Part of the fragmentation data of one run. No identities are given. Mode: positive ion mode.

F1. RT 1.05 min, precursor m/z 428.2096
strong (>30%): 114.094
medium (5-30%): 115.096 149.063 233.081 183.105 239.103 334.095 131.090 256.088 161.044 85.108 409.147 207.049 150.068 279.135 271.110 165.093 184.899 243.119 263.093 279.055 229.035

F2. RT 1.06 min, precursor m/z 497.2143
strong (>30%): 337.107
medium (5-30%): 185.085 338.113 317.126 186.087 339.108 347.138 281.100 365.138 133.058 228.095 319.073 227.091 259.097 195.069 209.080 366.135 183.103 336.760 116.043 232.929 271.110

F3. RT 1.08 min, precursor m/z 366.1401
strong (>30%): 366.139 183.109 233.087 205.096 285.081 194.090 206.117 157.089 325.171 114.092 181.094 288.991 235.054 200.070 118.876 255.097 267.138 97.101 162.078 207.080
medium (5-30%): 196.089 313.105

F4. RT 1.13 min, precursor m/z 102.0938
strong (>30%): 102.095 88.024 79.023
medium (5-30%): 100.033 84.090 84.960 92.021 99.886 99.858

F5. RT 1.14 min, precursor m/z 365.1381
strong (>30%): 365.136
medium (5-30%): 188.076 247.090 182.087 205.047 233.086 160.994 167.073 310.164 193.016 251.134 183.100 302.005 363.312 145.115 245.068 184.110 105.037 267.076 197.128 345.096 153.098

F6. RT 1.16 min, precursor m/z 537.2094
strong (>30%): 337.105 225.113
medium (5-30%): 375.174 338.109 141.095 315.127 369.446 323.981 180.996 334.153 148.914 220.149 286.916 371.163 413.069 286.028 196.139 323.141 243.076 296.699 200.081 251.160

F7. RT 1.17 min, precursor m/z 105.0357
strong (>30%): 105.037
medium (5-30%): 92.017 101.530

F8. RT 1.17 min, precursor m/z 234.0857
strong (>30%): 234.084 213.070 97.071 187.111 221.103 141.092 191.135 216.031 216.128 222.089 217.152 153.101 207.037 216.107 114.094 156.997 165.986 156.111 215.085 215.045 229.056 148.115

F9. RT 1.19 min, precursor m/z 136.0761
strong (>30%): 136.075
medium (5-30%): 125.035 122.004 109.066 89.063 94.079 95.092 91.055 106.993 107.090 117.086 119.052

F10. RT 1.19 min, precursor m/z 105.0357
strong (>30%): 105.036 96.174

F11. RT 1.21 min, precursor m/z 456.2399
strong (>30%): 114.095 163.079
medium (5-30%): 367.127 285.172 283.891 233.092 334.096 227.088 182.094 228.987 272.155 409.091 144.062 337.103 253.016 115.098 209.116 280.029 372.130 139.041 160.995 218.137

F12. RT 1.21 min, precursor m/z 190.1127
strong (>30%): 155.072 114.098 173.085 115.094 143.995 157.089 137.063 135.080 173.122 160.057 81.070 166.978 149.961 105.069 115.077 146.094 157.111 170.054
medium (5-30%): 181.057 125.097 143.109 162.195

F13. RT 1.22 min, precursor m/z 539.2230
strong (>30%): 337.109
medium (5-30%): 338.113 383.101 365.142 225.113 357.047 253.069 149.061 208.953 383.029 223.091 283.172 297.179 413.065 282.052 226.132 237.058 271.956 440.981 265.044 371.141 374.111

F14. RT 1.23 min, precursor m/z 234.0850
strong (>30%): 234.089 199.140 217.107 162.111 199.076 168.931 114.099 217.143 201.114 97.970 118.091 143.080 189.038 139.039 199.100 145.104 159.066 179.086 186.001 143.109 153.098 122.094

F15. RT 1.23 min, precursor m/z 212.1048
strong (>30%): 149.063 105.036
medium (5-30%): 150.067 148.810 149.011 193.087
weak (<5%): 141.133 125.100 183.044 157.069 193.156 143.114 143.995 179.008 115.081 204.113 137.074 166.096 135.085 170.018 121.127 149.111

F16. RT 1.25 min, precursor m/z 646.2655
strong (>30%): 149.062 315.127
medium (5-30%): 332.159 337.106 150.065 333.152 199.098 151.071 183.106 149.089 276.260 163.059 253.022 287.149 433.135 357.096 293.105 125.097 338.117 363.215 463.138 127.026

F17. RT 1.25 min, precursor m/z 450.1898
strong (>30%): 337.108 338.114
medium (5-30%): 291.095 281.105 272.175 249.035 353.118 188.072 138.056 303.116 288.110 288.154 341.064 216.063 137.067 145.089 199.095 121.962 191.072 432.110 179.115 205.052

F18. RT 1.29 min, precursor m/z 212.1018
strong (>30%): 149.062 105.035
medium (5-30%): 150.064 114.098 126.104
weak (<5%): 153.130 169.083 151.057 107.053 124.074 165.057 170.122 194.084 123.046 130.068 107.086 125.062 148.078 151.043 111.095 106.039 195.139

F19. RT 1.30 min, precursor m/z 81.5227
strong (>30%): 81.070

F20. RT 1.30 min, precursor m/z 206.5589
strong (>30%): 187.098 179.004 189.079 115.081 123.087 125.099 169.092 195.055 105.034 183.973 204.048 149.095 188.104 151.086 133.117 165.063 105.073 178.092 81.075 164.073 141.057 196.047

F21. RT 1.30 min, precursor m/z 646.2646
strong (>30%): 149.062 315.127
medium (5-30%): 337.106 332.149 359.059 316.183 354.128 150.069 273.028 227.024 333.153 316.122 365.137 315.180 208.987 335.175 407.051 495.985 313.062 105.033 265.070 317.124

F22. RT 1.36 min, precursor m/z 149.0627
strong (>30%): 149.062
medium (5-30%): 105.036
weak (<5%): 106.037 122.140 112.961 131.088 130.879 130.091 132.004 85.072 130.960 117.133

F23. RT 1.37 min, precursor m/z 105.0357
strong (>30%): 105.036
medium (5-30%): 103.114

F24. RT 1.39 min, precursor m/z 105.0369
strong (>30%): 105.036 100.037 90.024
medium (5-30%): 81.034

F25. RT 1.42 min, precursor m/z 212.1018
strong (>30%): 149.063
medium (5-30%): 105.037 150.065 155.107 106.039 95.084
weak (<5%): 153.091 165.060 151.068 131.083 97.099 105.077 152.116 89.059 150.095 151.112 176.100 84.905 194.151 100.081 161.065 192.060

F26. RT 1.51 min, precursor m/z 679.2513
strong (>30%): 365.138 337.107
medium (5-30%): 366.142 316.126 338.110 267.125 365.192 364.925 515.172
weak (<5%): 556.625 367.143 188.916 294.826 171.002 188.989 339.118 163.082 339.152 305.102 151.064 366.217 340.110

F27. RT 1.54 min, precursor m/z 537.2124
strong (>30%): 337.108
medium (5-30%): 225.114 338.112 337.152 226.119 282.049 137.063 186.201 362.135 183.106 203.016 366.138
weak (<5%): 269.098 337.188 337.943 378.058 405.028 465.133 518.924 323.159 365.136 163.077

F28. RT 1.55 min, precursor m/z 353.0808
strong (>30%): 351.220 114.093 353.077 235.146 163.074 141.099 239.095 247.093 219.015 213.073 144.143 183.099 238.140 204.090 311.187 261.065 166.039 81.084 195.061 221.119 285.071 228.070

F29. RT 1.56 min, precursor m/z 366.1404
strong (>30%): 366.139 278.096 185.088 364.185
medium (5-30%): 121.068 117.094 206.780 259.071 109.032 118.095 233.090 198.075 181.086 250.061 217.096 253.117 168.077 197.117 207.063 281.034 333.307 195.105

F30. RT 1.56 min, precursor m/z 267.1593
strong (>30%): 267.158 245.048 125.988
medium (5-30%): 189.044 173.025 173.116 203.069 109.065 263.023 209.116 233.142 239.100 187.038 136.078 247.053 115.075 177.098 199.109 221.162 232.150 87.049 115.100

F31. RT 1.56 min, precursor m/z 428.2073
strong (>30%): 114.094
medium (5-30%): 399.133 259.062 185.083 183.122 191.129 170.059 225.049 303.088 115.095 321.111 126.106 183.970 272.070 226.076 269.104 178.121 182.160 211.153 218.145 228.128 257.098

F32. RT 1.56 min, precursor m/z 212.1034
strong (>30%): 149.062 150.065
medium (5-30%): 105.037 163.041 195.104 107.088 99.049 109.111 123.051 109.065
weak (<5%): 193.085 193.124 167.073 151.080 152.052 169.081 154.108 93.071 147.083 175.146 100.047 106.041

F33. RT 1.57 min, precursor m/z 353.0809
strong (>30%): 114.095 351.220 145.053 183.095 192.046 221.076 239.129 353.084 215.091 159.108 178.867 307.192 109.102 179.096 300.112 154.088 315.162 197.078 120.082 97.036 332.981 227.063

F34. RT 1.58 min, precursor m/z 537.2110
strong (>30%): 337.107
medium (5-30%): 338.106 225.114 365.137 185.083 337.169 269.083 336.975 203.062 343.071 235.143 334.942 518.159 234.117 321.129 276.144 227.096 149.057 366.145 223.095 281.139 257.072

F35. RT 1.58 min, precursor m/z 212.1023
strong (>30%): 149.063 105.037
medium (5-30%): 195.101 150.068 106.042 177.093 155.070 192.064 194.128 99.046 83.028 111.082 153.098 152.109 162.012
weak (<5%): 149.095 188.192 193.127 155.087 196.119 135.080 143.085

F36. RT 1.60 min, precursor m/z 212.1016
strong (>30%): 149.062 105.036
medium (5-30%): 150.063 106.039 195.104 169.085 172.077 193.087 113.064 89.934 173.051 105.070 125.039 134.084 151.073
weak (<5%): 152.113 125.988 169.971 95.053 155.067 151.117 170.118

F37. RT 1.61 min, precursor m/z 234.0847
strong (>30%): 199.098 171.100 135.082 101.074 85.107 115.098 215.088 127.079 190.065 217.106 139.085 206.083 162.055 181.123 197.081 182.128 223.103 121.092 137.065 188.086 189.049 187.062

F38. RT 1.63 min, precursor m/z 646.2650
strong (>30%): 149.062 315.125 337.106
medium (5-30%): 333.155 150.065 332.151 315.179 137.065 105.039 244.057 303.195 353.080 499.138 413.037 483.139 486.399 439.084 431.139 493.086 160.186 255.053 289.082

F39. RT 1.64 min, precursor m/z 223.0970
strong (>30%): 223.096
medium (5-30%): 205.084 109.105 174.049 188.097 182.120 202.048 113.073 155.018 180.162 183.930 218.904 149.062 179.165 192.043 194.115 195.060 153.115 167.809 217.192 165.057 135.046

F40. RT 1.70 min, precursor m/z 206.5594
strong (>30%): 170.095 149.100 151.080 187.098 105.038 195.052 135.085 186.128 182.974 160.991 112.038 119.084 123.082 169.092 142.098 189.118 127.113 161.990 97.069 188.103 162.098 179.000

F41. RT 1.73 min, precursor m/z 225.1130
strong (>30%): 225.110 107.088
medium (5-30%): 183.076 126.028 207.143 165.061 192.093 141.092 99.045 201.142 95.051 150.973 185.123 143.113 149.103 177.975 108.053 147.120 114.105 155.047 179.044 102.011

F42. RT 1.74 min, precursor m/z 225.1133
strong (>30%): 225.115 207.143 151.115
medium (5-30%): 147.083 141.960 209.137 139.082 133.069 177.091 183.033 115.043 193.064 195.080 200.962 213.087 159.972 181.051 209.160 109.068 161.012 167.068 208.152

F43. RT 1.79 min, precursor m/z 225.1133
strong (>30%): 225.111 207.057 95.051 206.073 175.065 207.178 151.076 110.077
medium (5-30%): 139.074 193.064 125.033 165.063 183.033 126.988 148.980 148.081 191.149 171.080 207.099 101.060 123.047 140.109

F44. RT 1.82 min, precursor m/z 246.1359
strong (>30%): 153.094 99.048 246.132 211.136 200.129 133.105 132.035 199.062 111.047 217.043 167.107 209.156 211.102 160.825 96.058 193.087 210.113 183.103 137.058 152.138 173.085 121.084

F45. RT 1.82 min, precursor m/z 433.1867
strong (>30%): 233.082
medium (5-30%): 163.074 181.049 223.094 149.062 227.092 307.123 267.093 197.078 105.037 285.162 225.107 151.115 118.087 158.097 225.070 352.165 249.145 224.099 236.044 283.132 225.133

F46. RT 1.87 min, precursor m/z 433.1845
strong (>30%): 233.081 234.085 118.088
medium (5-30%): 223.099 225.108 323.081 153.056 177.128 198.117 125.102 164.119 167.106 273.038 285.118 190.111 397.194 137.056 139.085 219.139 337.129 119.089 231.067

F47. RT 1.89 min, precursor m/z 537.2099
strong (>30%): 337.108
medium (5-30%): 338.112 365.134 225.108 366.134 445.081 118.075 209.047 226.177 92.071 167.079 223.098 297.079 339.119 391.054 187.084 435.119 495.224 139.043 348.089 225.077 277.060

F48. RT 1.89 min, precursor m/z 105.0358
strong (>30%): 105.037
medium (5-30%): 83.666

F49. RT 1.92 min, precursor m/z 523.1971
strong (>30%): 337.108
medium (5-30%): 338.114 209.081 365.134 182.093 278.021 281.118 266.963 267.080 416.121 337.049 181.056 230.111 222.083 258.068 308.088 115.039 167.071 181.941 283.158 324.139 399.134

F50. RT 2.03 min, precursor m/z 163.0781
strong (>30%): 163.079 105.036 129.059
medium (5-30%): 130.059 151.073 126.068 161.067 133.105 99.083 128.042 147.100 107.090 130.999 129.104 154.056 143.075 147.117 144.076 140.981 111.082 157.019 152.067

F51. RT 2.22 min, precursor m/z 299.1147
strong (>30%): 268.073 277.076 259.070 95.055 235.095 185.086
medium (5-30%): 194.062 123.056 192.989 297.134 259.161 251.096 127.115 223.061 224.103 137.077 209.084 282.180 246.057 253.099 280.085 149.057

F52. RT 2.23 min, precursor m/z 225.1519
strong (>30%): 225.150 207.143 209.083 181.052 207.103 153.093 85.033 172.126 147.119 167.076 178.066 179.146 184.073 105.076 121.101 183.117 139.078 213.058 109.068 209.152
medium (5-30%): 108.850 150.034

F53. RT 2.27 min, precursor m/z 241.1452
strong (>30%): 241.142 223.135
medium (5-30%): 207.139 207.106 151.078 165.095 99.047 225.151 189.134 206.100 125.060 179.151 221.071 107.086 193.030 84.050 155.075 167.081 195.141 222.151 187.110 202.076

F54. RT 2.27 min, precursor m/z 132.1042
strong (>30%): 132.106 86.100
medium (5-30%): 105.075 113.065 87.084 87.102 117.851 88.014

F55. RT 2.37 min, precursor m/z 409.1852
strong (>30%): 409.186
medium (5-30%): 260.153 209.082 407.191 268.079 278.136 274.140 318.218 223.098 114.109 342.173 232.923 261.110 237.098 183.030 97.032 205.122 315.148 166.068 127.084 183.106 197.083

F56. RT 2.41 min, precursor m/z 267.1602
strong (>30%): 267.156 249.114
medium (5-30%): 163.114 231.140 213.114 112.088 191.107 233.110 129.093 135.088 173.096 173.064 225.144 254.285 217.040 151.076 155.072 203.148 83.089 188.124 98.990 222.059

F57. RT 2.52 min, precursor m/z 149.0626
strong (>30%): 149.063
medium (5-30%): 105.036 107.051
weak (<5%): 146.046 144.057 132.004 106.041 139.008 131.070 84.964 133.091 130.007 107.090 109.105 97.099 130.835 121.070 96.133

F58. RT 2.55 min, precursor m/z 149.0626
strong (>30%): 149.063
medium (5-30%): 105.036 107.050 124.998
weak (<5%): 127.073 106.041 110.996 129.052 85.108 121.067 108.092 143.003 131.068 97.995 89.063 146.936 124.873 131.095 122.107 92.057 132.004 93.073

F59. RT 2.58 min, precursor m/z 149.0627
strong (>30%): 149.063
medium (5-30%): 105.036
weak (<5%): 106.036 136.988 127.014 133.105 132.029 134.047 91.053 129.880 143.012 92.868 126.969 139.074 97.994 106.895

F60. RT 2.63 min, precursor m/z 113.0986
strong (>30%): 113.100 95.089
medium (5-30%): 84.092 79.060 96.084

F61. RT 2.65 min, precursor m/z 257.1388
strong (>30%): 257.139
medium (5-30%): 163.078 105.036 181.052 239.164 173.087 109.068 251.059 238.153 101.062 195.052 163.110 86.102 240.208 239.145 143.113 129.057 156.108 171.070 203.061 251.084 123.045

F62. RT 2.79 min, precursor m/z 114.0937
strong (>30%): 114.094
medium (5-30%): 95.089 96.089
weak (<5%): 97.063

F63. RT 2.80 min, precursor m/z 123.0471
strong (>30%): 123.047
medium (5-30%): 111.040 102.035 106.005 91.028 80.058 95.087 79.018 82.023 91.010

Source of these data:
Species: Homo sapiens
Instrument: maXis
Preparation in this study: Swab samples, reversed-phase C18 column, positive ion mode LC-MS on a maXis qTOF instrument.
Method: C18 column, positive mode, maXis
Material: skin swab, navel
Data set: Surferbiome Morocco
Tags: surferbiome, americangut
Accession: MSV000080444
